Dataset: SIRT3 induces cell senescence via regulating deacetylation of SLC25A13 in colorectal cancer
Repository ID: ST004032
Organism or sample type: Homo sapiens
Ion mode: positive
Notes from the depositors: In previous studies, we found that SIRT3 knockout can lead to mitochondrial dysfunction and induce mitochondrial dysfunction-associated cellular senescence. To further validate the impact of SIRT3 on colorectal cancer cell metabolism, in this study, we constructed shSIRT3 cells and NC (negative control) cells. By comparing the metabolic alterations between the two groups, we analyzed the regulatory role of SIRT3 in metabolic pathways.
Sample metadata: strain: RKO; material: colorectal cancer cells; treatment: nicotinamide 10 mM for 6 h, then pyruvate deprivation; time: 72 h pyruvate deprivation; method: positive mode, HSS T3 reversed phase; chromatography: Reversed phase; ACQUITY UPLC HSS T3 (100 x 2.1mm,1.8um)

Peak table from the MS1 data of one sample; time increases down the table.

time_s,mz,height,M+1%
758,174.1270,5.1e5,-
758,352.2286,3.4e5,-
759,340.3556,1.5e6,24
759,137.1148,9.9e5,-
759,299.2565,4.8e5,-
760,83.0606,5.8e6,-
760,99.0129,7.9e5,-
760,227.1994,6.6e5,-
760,374.3003,5.7e5,-
760,368.3141,4.9e5,-
760,314.3036,3.8e5,-
760,144.9815,3.0e6,-
760,110.5201,2.4e6,-
760,425.2122,2.3e6,-
760,88.0759,2.1e6,-
760,109.5215,1.6e6,-
760,94.0452,1.2e6,-
760,111.5217,8.8e5,-
760,131.0346,8.6e5,-
760,90.5070,7.1e5,-
760,406.7454,6.2e5,-
760,112.5193,5.9e5,-
760,129.5352,4.6e5,-
760,121.0230,4.2e5,-
760,154.9868,3.9e5,-
760,183.9846,3.6e5,-
760,132.0347,3.5e5,-
761,130.5328,5.7e6,-
761,169.9765,3.8e6,-
761,196.0159,3.6e6,-
761,224.0106,3.0e6,-
761,102.1277,2.9e6,9
761,110.5184,2.3e6,-
761,180.9889,1.7e6,-
761,97.5144,1.7e6,-
761,348.2878,1.2e6,-
761,221.0109,1.2e6,-
761,180.0210,1.1e6,-
761,179.9846,1.1e6,-
761,393.7381,1.0e6,49
761,109.5239,9.6e5,-
761,77.9990,8.5e5,-
761,390.2957,7.2e5,-
761,195.0080,6.4e5,-
761,802.5304,5.8e5,53
761,178.9899,5.0e5,-
761,75.1002,4.8e5,-
761,122.9635,4.6e5,-
761,107.5173,4.5e5,-
761,228.0064,3.5e5,-
762,138.9947,6.0e6,-
762,139.9873,4.4e6,-
762,163.9897,3.7e6,-
762,113.9634,3.3e6,-
762,407.7538,3.0e6,49
762,141.9579,2.1e6,-
762,152.9942,1.9e6,-
762,141.9828,1.8e6,-
762,294.1506,1.7e6,-
762,181.0136,1.6e6,-
762,203.0208,1.3e6,-
762,420.7615,1.3e6,52
762,88.5092,1.1e6,-
762,770.5043,1.1e6,61
762,795.5680,1.1e6,76
762,772.5205,1.0e6,68
762,824.5537,9.7e5,38
762,170.9844,9.6e5,-
762,153.0103,8.9e5,-
762,186.9801,8.0e5,-
762,226.0110,8.0e5,-
762,782.0567,7.5e5,-
762,97.9687,7.4e5,-
762,488.3089,5.9e5,-
762,171.9922,5.6e5,-
762,876.5644,5.6e5,-
762,155.9902,5.4e5,-
762,195.9926,5.3e5,-
762,129.9581,4.9e5,-
762,90.0075,4.7e5,-
762,209.0120,4.7e5,-
762,595.3788,4.6e5,-
762,828.5476,4.2e5,-
762,130.9660,4.2e5,-
762,785.0806,4.1e5,-
762,132.0027,3.6e5,-
763,90.9768,5.2e6,-
763,798.5359,2.4e6,46
763,137.0704,1.4e6,-
763,223.9873,1.4e6,-
763,850.5495,1.3e6,-
763,226.9504,1.1e6,-
763,783.0641,9.9e5,34
763,769.0488,7.3e5,59
763,507.3273,7.0e5,-
763,746.5064,6.8e5,41
763,551.3527,6.8e5,-
763,796.5184,6.4e5,75
763,132.0763,6.3e5,-
763,744.4903,5.1e5,-
763,771.0641,4.8e5,-
763,848.5344,4.6e5,-
763,534.2930,4.5e5,-
763,301.1395,4.4e5,-
763,858.5205,4.3e5,-
763,217.1037,4.3e5,-
763,822.5163,4.3e5,-
763,741.5203,4.1e5,-
763,772.0733,3.8e5,-
763,140.9951,3.7e5,-
763,267.6162,3.6e5,-
764,419.2746,1.1e6,-
764,463.3006,1.0e6,-
764,791.5354,5.1e5,-
764,657.1752,4.8e5,-
764,375.2489,4.7e5,-
764,758.0579,4.0e5,-
764,795.0640,3.5e5,-
765,278.2464,1.2e6,23
765,541.3318,9.8e5,-
765,339.3351,7.9e5,-
765,327.2490,4.7e5,-
766,324.2880,2.3e6,23
767,403.2822,1.1e6,-
768,83.0606,4.9e6,-
768,139.9872,2.3e6,-
768,329.2668,8.5e5,-
768,147.0852,7.0e5,-
768,350.3034,5.7e5,-
768,536.5014,4.4e5,-
768,311.2562,3.7e5,-
769,360.2514,9.2e5,-
769,357.1491,7.5e5,-
769,285.2197,7.3e5,-
770,200.1999,1.5e6,-
770,138.1020,5.5e5,-
770,373.2501,5.0e5,-
770,150.1270,5.6e6,-
770,317.2323,3.9e5,-
771,120.0252,7.2e5,-
772,123.0994,2.4e6,-
772,147.0859,8.3e5,-
773,123.0913,2.2e6,-
773,482.3112,8.9e5,-
773,294.0964,7.9e5,-
774,148.1113,8.2e5,-
774,495.2973,6.3e5,40
774,228.1947,5.6e5,-
774,124.0818,4.9e5,-
775,98.5121,4.3e6,-
775,199.1683,1.6e6,-
775,379.2821,1.5e6,27
775,111.1166,9.3e5,-
775,329.2668,6.5e5,-
775,312.2879,3.4e5,-
776,473.3158,7.0e5,38
776,357.2984,6.9e5,-
776,354.3347,5.8e5,-
776,276.2307,3.9e5,-
777,439.3006,5.1e6,26
777,101.0345,1.2e6,-
777,389.2889,1.1e6,-
777,263.2355,1.1e6,-
777,398.2301,1.0e6,-
777,125.0836,9.7e5,-
777,399.3075,7.7e5,-
777,101.0709,5.0e5,-
777,81.0450,4.7e5,-
777,112.0503,4.7e5,-
778,279.2303,3.5e6,-
778,401.3391,2.5e6,29
778,313.3277,7.6e5,-
778,246.1840,3.5e5,-
779,601.4683,3.6e5,-
780,501.3370,1.1e6,35
780,319.2977,1.1e6,32
780,518.3723,6.8e5,-
780,399.3923,5.9e5,-
780,274.2150,5.5e5,-
780,562.3978,4.6e5,-
780,374.2870,3.7e5,-
780,392.2901,3.7e5,-
780,226.1790,3.5e5,-
781,150.1270,5.5e6,13
781,312.3243,3.4e6,-
781,512.4133,2.3e6,28
781,386.2669,1.2e6,-
781,400.2461,7.9e5,-
781,469.3905,6.0e5,-
781,816.5830,5.3e5,-
781,286.2725,4.6e5,-
781,737.4977,4.5e5,-
781,383.1648,4.5e5,-
781,824.5512,4.2e5,67
781,328.3015,3.9e5,-
782,242.2465,1.7e6,-
782,424.3608,1.6e6,25
782,380.3351,1.1e6,30
782,352.3553,1.0e6,20
782,363.3085,4.3e5,-
782,496.4183,4.1e5,-
782,408.3663,3.7e5,-
783,355.2811,1.1e6,24
783,644.4909,1.0e6,25
783,688.5165,7.3e5,-
783,693.4722,5.7e5,-
784,125.0899,4.8e6,-
784,257.2652,1.4e6,-
784,649.4462,8.2e5,39
784,340.3557,5.9e5,-
784,147.0971,5.7e5,-
784,297.2886,4.4e5,-
784,124.0827,4.1e5,-
785,228.2310,2.6e6,12
785,600.4648,1.3e6,-
785,605.4200,1.2e6,32
785,109.0840,8.6e5,-
785,83.0606,4.6e6,-
785,561.3942,1.6e6,-
785,281.0825,1.5e6,-
785,556.4389,1.5e6,37
785,305.2457,1.1e6,-
785,577.3647,9.9e5,31
785,367.3338,5.8e5,-
786,473.3424,3.4e6,29
786,517.3685,2.1e6,-
786,468.3871,2.0e6,-
786,383.3286,7.3e5,32
786,298.3087,6.2e5,-
786,397.3769,5.7e5,-
786,335.2923,3.9e5,-
786,82.0528,3.6e5,-
787,429.3161,4.5e6,24
787,385.2903,3.2e6,23
787,341.2641,1.6e6,-
787,96.8414,9.0e5,-
787,390.2749,8.6e5,-
787,383.3495,7.3e5,-
787,489.3164,3.9e5,-
788,84.5841,1.1e6,-
788,297.2385,7.5e5,-
788,214.2154,4.8e5,-
788,386.3067,4.6e5,-
788,387.2658,4.6e5,-
788,391.2809,4.0e5,-
789,308.1417,2.0e6,-
789,338.3006,1.0e6,-
789,237.6594,4.7e5,-
789,184.1688,4.1e5,-
790,296.2934,6.4e5,-
791,675.6724,5.1e6,52
791,144.9815,4.5e6,-
791,362.2669,2.6e6,-
791,84.5842,1.6e6,-
791,303.3029,1.5e6,-
791,268.2619,9.4e5,-
791,287.2351,6.7e5,-
791,140.0675,6.2e5,-
791,376.2460,5.4e5,-
791,84.8350,5.3e5,-
791,132.0762,5.0e5,-
791,198.1843,4.8e5,-
791,95.0855,4.6e5,-
791,306.2777,4.2e5,-
792,338.1364,1.4e6,37
792,406.2908,1.1e6,-
792,226.2154,7.9e5,-
792,563.3455,7.1e5,-
793,518.3193,4.1e6,24
793,740.5518,4.0e6,-
793,146.9796,2.9e6,-
793,757.5505,2.5e6,-
793,752.5152,2.2e6,44
793,338.3675,2.0e6,29
793,728.5160,1.9e6,-
793,96.8407,1.5e6,-
793,530.3194,1.0e6,-
793,465.1455,8.4e5,-
793,240.2309,7.9e5,-
793,387.2453,7.8e5,-
793,517.2880,6.5e5,-
793,804.5450,6.1e5,-
793,727.5033,5.7e5,-
793,455.3108,5.5e5,-
793,83.0857,5.4e5,-
793,86.9493,5.1e5,-
793,87.0622,4.2e5,-
793,89.8413,4.1e5,-
793,726.4580,4.1e5,-
793,136.0475,3.9e5,-
794,102.1277,3.3e6,-
794,685.4315,2.3e6,49
794,312.2515,2.3e6,-
794,412.2928,1.5e6,-
794,738.5356,1.3e6,43
794,255.2305,1.2e6,-
794,319.2975,1.1e6,-
794,379.3660,9.8e5,35
794,469.2906,9.8e5,-
794,795.5665,7.5e5,53
794,568.3341,7.3e5,-
794,237.2200,6.5e5,-
794,390.3116,6.0e5,-
794,791.5705,5.5e5,-
794,449.3574,5.3e5,-
794,107.0854,4.1e5,-
794,305.1557,3.6e5,-
795,421.1081,3.0e6,26
795,142.0969,1.8e6,-
795,331.2617,1.7e6,-
795,657.1750,1.1e6,34
795,338.5462,1.0e6,-
795,406.3268,6.2e5,-
795,212.1999,5.5e5,-
795,377.0932,4.3e5,-
796,316.2289,3.3e6,18
796,242.2465,3.3e6,15
796,497.2846,1.5e6,-
796,306.2020,7.5e5,-
796,338.3006,7.1e5,-
796,381.2984,6.0e5,-
796,114.0911,3.6e5,-
797,146.9796,3.8e6,-
797,476.3555,1.3e6,-
797,238.2153,1.1e6,-
797,366.3715,1.1e6,-
797,453.3162,9.3e5,-
797,266.2099,8.6e5,-
797,283.2731,6.3e5,-
797,504.3867,5.0e5,-
797,441.3187,4.3e5,-
797,95.0855,3.4e5,-
798,282.2201,6.0e6,-
798,575.4098,2.3e6,38
798,90.9768,1.9e6,-
798,619.4355,1.6e6,47
798,254.2464,1.1e6,-
798,783.0629,3.7e5,-
799,531.3841,2.8e6,33
799,537.3076,2.4e6,28
799,228.1947,7.5e5,-
799,147.0969,6.0e5,-
799,510.4340,3.9e5,-
800,284.2932,5.4e6,17
800,399.3060,5.1e6,26
800,270.2777,4.2e6,18
800,487.3581,4.1e6,30
800,355.2798,3.2e6,23
800,261.1296,7.5e5,-
800,331.2823,7.1e5,-
800,515.3259,7.0e5,-
800,311.2540,6.6e5,-
800,707.4877,6.5e5,-
800,313.2722,5.6e5,-
800,422.3819,4.7e5,-
800,103.9554,4.4e5,-
800,217.1036,4.2e5,-
800,466.4080,3.6e5,-
801,298.3088,1.3e6,27
801,658.5059,8.5e5,33
801,411.3423,5.5e5,-
801,360.2545,3.6e5,-
802,740.5520,4.6e6,45
802,518.3193,4.0e6,26
802,352.3190,3.1e6,25
802,806.5632,3.1e6,52
802,281.2460,2.9e6,16
802,752.5158,2.8e6,-
802,728.5164,2.1e6,48
802,338.2674,1.9e6,21
802,194.1167,1.8e6,16
802,726.5005,1.6e6,39
802,263.2355,1.5e6,-
802,816.5829,1.3e6,53
802,352.2464,1.3e6,-
802,86.9508,1.2e6,-
802,794.5622,1.2e6,58
802,830.5622,1.1e6,48
802,714.5368,1.0e6,47
802,790.5673,1.0e6,44
802,832.5790,9.6e5,58
802,568.3343,8.8e5,-
802,770.5038,8.8e5,35
802,742.5304,8.0e5,45
802,814.5664,7.6e5,45
802,764.5525,7.5e5,47
802,804.5468,7.2e5,52
802,86.9493,6.8e5,-
802,772.5203,6.0e5,54
802,850.5499,5.9e5,50
802,374.2280,5.7e5,-
802,87.0623,5.7e5,-
802,530.3195,5.6e5,-
802,748.5211,5.5e5,-
802,834.5942,5.5e5,-
802,796.5191,4.6e5,-
802,89.8414,4.5e5,-
802,83.8363,4.5e5,-
802,390.2749,4.2e5,-
802,398.2515,4.2e5,-
